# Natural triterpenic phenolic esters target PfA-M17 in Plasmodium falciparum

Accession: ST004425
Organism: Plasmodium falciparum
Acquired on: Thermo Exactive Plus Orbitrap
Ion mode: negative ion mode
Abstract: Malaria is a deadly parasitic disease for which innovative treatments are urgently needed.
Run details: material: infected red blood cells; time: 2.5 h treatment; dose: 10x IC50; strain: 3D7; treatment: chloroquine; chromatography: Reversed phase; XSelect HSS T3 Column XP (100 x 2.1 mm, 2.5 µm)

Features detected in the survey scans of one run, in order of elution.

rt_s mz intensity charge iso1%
856 345.239 1.5e6 1 17
856 664.116 6.5e5 1 23
856 246.170 6.4e5 - -
856 200.129 6.0e5 1 10
858 481.008 1.2e6 1 12
859 191.019 4.2e6 - -
859 619.235 5.8e5 1 30
861 226.996 1.3e6 - -
861 233.029 6.7e5 - -
862 410.026 1.4e6 1 10
863 341.038 2.7e6 1 10
863 196.938 1.1e6 - -
863 272.222 8.9e5 1 16
863 317.062 5.4e5 - -
863 232.155 5.5e6 - -
863 191.019 5.1e6 - -
863 182.988 4.0e6 1 4
863 158.082 6.5e5 - -
864 304.176 2.1e6 1 15
864 280.131 9.3e5 1 12
864 362.616 6.9e5 2 33
865 286.238 3.6e6 1 18
865 224.056 8.3e5 1 9
866 191.019 5.2e6 - -
866 173.082 5.1e6 - -
866 182.988 4.2e6 - -
866 284.222 1.5e6 1 16
866 212.980 8.4e5 - -
866 243.009 6.8e5 - -
866 112.985 6.3e5 - -
866 215.176 1.1e6 1 11
866 443.183 9.1e5 2 40
867 464.097 7.7e5 1 16
868 462.066 1.5e6 1 15
869 173.081 4.5e6 - -
869 174.953 7.8e5 - -
870 172.098 3.3e6 1 10
870 129.055 2.0e6 1 7
870 329.280 1.1e6 1 21
870 127.076 1.1e6 1 7
870 174.960 7.8e5 - -
871 344.243 6.5e5 - -
871 212.129 5.3e5 - -
871 302.051 1.5e6 1 12
871 496.025 1.5e6 1 13
872 214.181 4.6e6 - -
872 217.071 1.7e6 - -
872 401.337 8.9e5 1 23
874 481.008 1.5e6 1 13
874 611.095 7.0e5 1 23
874 217.071 4.5e6 1 10
874 718.303 1.0e6 1 35
875 224.056 1.1e6 1 9
876 331.259 6.6e5 1 20
876 369.589 5.8e5 2 25
877 170.118 7.7e5 1 11
877 169.048 7.3e5 - -
877 256.227 6.8e5 1 16
878 155.071 4.7e6 - -
878 187.061 7.4e5 1 11
878 292.176 9.9e5 1 16
879 191.092 3.8e6 - -
879 268.131 2.7e6 1 12
879 270.985 5.8e5 - -
881 156.103 4.7e6 - -
881 264.136 7.5e5 1 14
881 174.953 6.5e5 - -
882 143.071 2.3e6 1 8
883 280.131 8.1e5 1 14
883 670.328 7.2e5 2 62
883 208.134 1.7e6 1 13
883 390.249 5.6e5 1 32
885 131.071 1.1e6 1 6
885 139.076 7.4e5 1 10
886 158.090 3.9e6 1 4
886 214.181 3.4e6 - -
886 392.265 1.8e6 1 21
886 317.196 6.2e5 1 18
886 141.017 2.3e6 1 5
886 244.155 1.1e6 1 14
886 203.109 1.1e6 - -
887 241.105 8.1e5 1 11
887 333.191 6.7e5 1 20
887 327.198 6.4e5 1 17
887 404.264 9.0e5 1 21
887 343.098 7.0e5 1 14
888 450.081 1.4e6 1 14
889 388.270 6.1e5 - -
890 166.022 9.8e5 1 9
890 343.259 8.1e5 1 21
891 286.238 2.9e6 1 18
891 191.019 2.5e6 - -
891 171.066 1.2e6 1 9
891 174.960 5.7e5 - -
891 305.196 9.9e5 1 18
893 187.097 1.8e6 1 11
893 146.090 3.2e6 1 4
895 304.552 2.4e6 2 24
895 374.254 6.0e5 1 20
895 111.081 4.9e6 - -
895 610.111 4.3e6 1 20
895 282.207 3.7e6 1 20
896 232.155 4.1e6 - -
896 191.019 2.3e6 - -
897 345.275 3.3e6 1 19
897 143.071 2.4e6 1 8
897 247.118 8.0e5 1 11
898 359.124 1.5e6 1 20
898 333.191 7.7e5 1 17
899 232.155 5.1e6 - -
899 347.170 3.1e6 1 16
899 329.244 5.5e5 1 17
900 402.249 3.0e6 1 21
900 406.244 1.7e6 1 20
900 238.071 8.5e5 1 11
900 279.106 8.2e5 1 10
900 155.071 5.2e6 - -
901 188.092 1.6e6 - -
902 316.212 1.1e6 1 18
902 300.181 5.9e5 1 16
902 173.084 5.6e5 - -
903 188.092 2.8e6 1 9
903 225.113 2.0e6 1 14
903 240.484 1.2e6 2 15
903 503.958 9.0e5 1 11
904 402.010 4.7e6 1 11
904 657.940 4.2e6 1 11
904 242.212 1.1e6 1 16
904 723.468 1.0e6 1 17
904 569.958 5.6e5 - -
904 641.945 5.3e5 - -
904 175.097 4.8e6 - -
904 214.181 2.7e6 - -
904 264.137 2.0e6 1 13
904 286.165 1.0e6 1 16
904 354.922 5.9e5 - -
905 191.092 2.5e6 - -
905 354.983 1.3e6 1 7
905 362.602 5.7e5 2 33
906 217.071 4.2e6 1 10
906 396.993 1.4e6 1 10
906 204.123 5.4e5 - -
906 328.248 4.3e6 1 21
906 579.025 2.7e6 1 19
906 189.076 9.7e5 - -
907 547.732 3.0e6 2 55
908 747.935 2.0e6 1 14
908 354.973 1.1e6 - -
908 243.171 5.8e5 1 19
908 303.192 2.1e6 1 16
908 258.207 1.0e6 1 14
908 144.066 9.3e5 - -
909 184.985 1.4e6 - -
909 176.935 5.8e5 - -
910 796.868 2.9e6 1 13
910 111.081 2.3e6 - -
910 241.318 2.0e6 - -
910 706.873 2.0e6 1 9
910 171.066 1.9e6 1 9
910 982.082 1.1e6 1 20
910 141.016 8.5e5 - -
910 246.941 7.4e5 - -
910 184.985 2.2e6 1 4
910 290.947 1.7e6 - -
910 202.108 1.2e6 1 11
910 278.966 5.6e5 - -
911 137.024 5.3e6 1 8
911 159.066 2.9e6 1 9
911 552.892 1.1e6 - -
911 998.076 5.5e5 1 25
912 175.097 4.5e6 - -
912 265.071 1.3e6 - -
912 264.962 9.5e5 - -
912 534.195 5.3e5 - -
912 111.081 2.5e6 - -
913 732.118 3.7e6 1 22
913 191.019 3.4e6 - -
913 203.092 9.6e5 1 10
914 185.081 2.8e6 - -
914 191.092 2.7e6 - -
914 286.933 2.2e6 1 3
914 421.680 5.6e5 2 36
914 350.920 1.7e6 - -
914 141.016 1.1e6 - -
914 200.129 8.5e5 1 11
914 256.227 7.9e5 1 20
915 156.945 2.3e6 - -
915 302.233 1.2e6 1 17
915 258.098 6.7e5 1 15
916 471.214 1.2e6 2 42
916 162.982 1.0e6 - -
916 308.977 6.2e5 - -
916 748.918 5.6e5 - -
917 260.487 1.7e6 - -
917 658.924 1.4e6 1 15
917 418.954 1.1e6 - -
917 287.197 1.0e6 1 16
917 400.943 3.5e6 1 8
917 199.968 1.5e6 - -
917 504.942 1.2e6 1 14
